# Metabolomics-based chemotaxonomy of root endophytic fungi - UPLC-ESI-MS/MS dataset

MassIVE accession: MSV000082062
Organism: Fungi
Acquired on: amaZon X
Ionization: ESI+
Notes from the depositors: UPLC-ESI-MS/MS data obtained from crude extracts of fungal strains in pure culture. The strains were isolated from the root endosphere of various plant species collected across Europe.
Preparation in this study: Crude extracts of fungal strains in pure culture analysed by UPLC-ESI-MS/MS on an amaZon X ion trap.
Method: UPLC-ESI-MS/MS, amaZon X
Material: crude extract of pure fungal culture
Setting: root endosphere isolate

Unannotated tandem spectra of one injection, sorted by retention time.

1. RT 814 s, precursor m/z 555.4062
256.1033; 3
283.2615; 3
323.1617; 3
511.1570; 3
520.4019; 4
535.4843; 100
536.4554; 32
537.4659; 12
538.4139; 11
539.2180; 9

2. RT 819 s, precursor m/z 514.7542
240.2950; 23
241.2960; 4
422.5204; 100
423.4878; 34

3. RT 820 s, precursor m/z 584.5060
520.5184; 3
536.5311; 3
537.4934; 3
548.5112; 54
549.4936; 25
564.5472; 13
565.5178; 8
566.5004; 100
567.5030; 41
568.4585; 4

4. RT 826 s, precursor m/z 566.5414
341.2955; 12
342.3314; 4
386.2254; 2
387.2384; 15
387.7291; 5
388.2417; 7
548.4854; 100
549.4832; 40
550.5110; 6
551.3368; 2

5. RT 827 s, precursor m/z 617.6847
321.2259; 15
416.2405; 14
573.4080; 41
580.3906; 16
581.5514; 27
598.4242; 100
599.3716; 32
599.5992; 19
600.3610; 32
601.2963; 20

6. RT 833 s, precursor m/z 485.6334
255.1823; 100
305.0199; 40
355.0531; 31
407.2008; 31
423.3372; 36
441.2214; 29
465.2719; 33
466.1013; 31
467.1714; 53
469.2434; 46

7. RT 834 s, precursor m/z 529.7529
153.0668; 39
339.2096; 40
454.1783; 40
484.5110; 43
485.2071; 43
503.2456; 71
509.3723; 57
510.3480; 100
511.2407; 66
513.4236; 41

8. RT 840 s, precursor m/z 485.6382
177.0151; 26
255.0985; 52
256.1117; 44
313.3015; 74
417.2896; 26
439.2162; 29
440.3465; 28
466.3156; 100
467.1811; 42
468.3470; 39

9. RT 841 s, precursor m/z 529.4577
270.2409; 78
271.2894; 100
272.3008; 10
282.2796; 5
283.2657; 8
300.2918; 13
301.2650; 19
509.4843; 16
510.2897; 6
512.3363; 7

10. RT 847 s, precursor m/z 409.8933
133.1432; 7
189.1003; 14
257.0550; 8
283.1618; 21
285.1181; 100
286.1124; 15
311.1758; 9
321.1565; 9
339.1898; 26
391.2334; 10

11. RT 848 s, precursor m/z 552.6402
282.2438; 10
283.2974; 5
296.2892; 100
297.3129; 22
300.2650; 18
301.2300; 6
477.3113; 11
516.5729; 9
534.4349; 45
535.4347; 16

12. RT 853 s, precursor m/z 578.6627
264.2817; 8
280.2954; 3
282.2958; 5
310.2761; 22
322.2413; 13
323.1956; 5
447.3111; 4
560.4647; 100
561.4352; 38
562.4764; 13
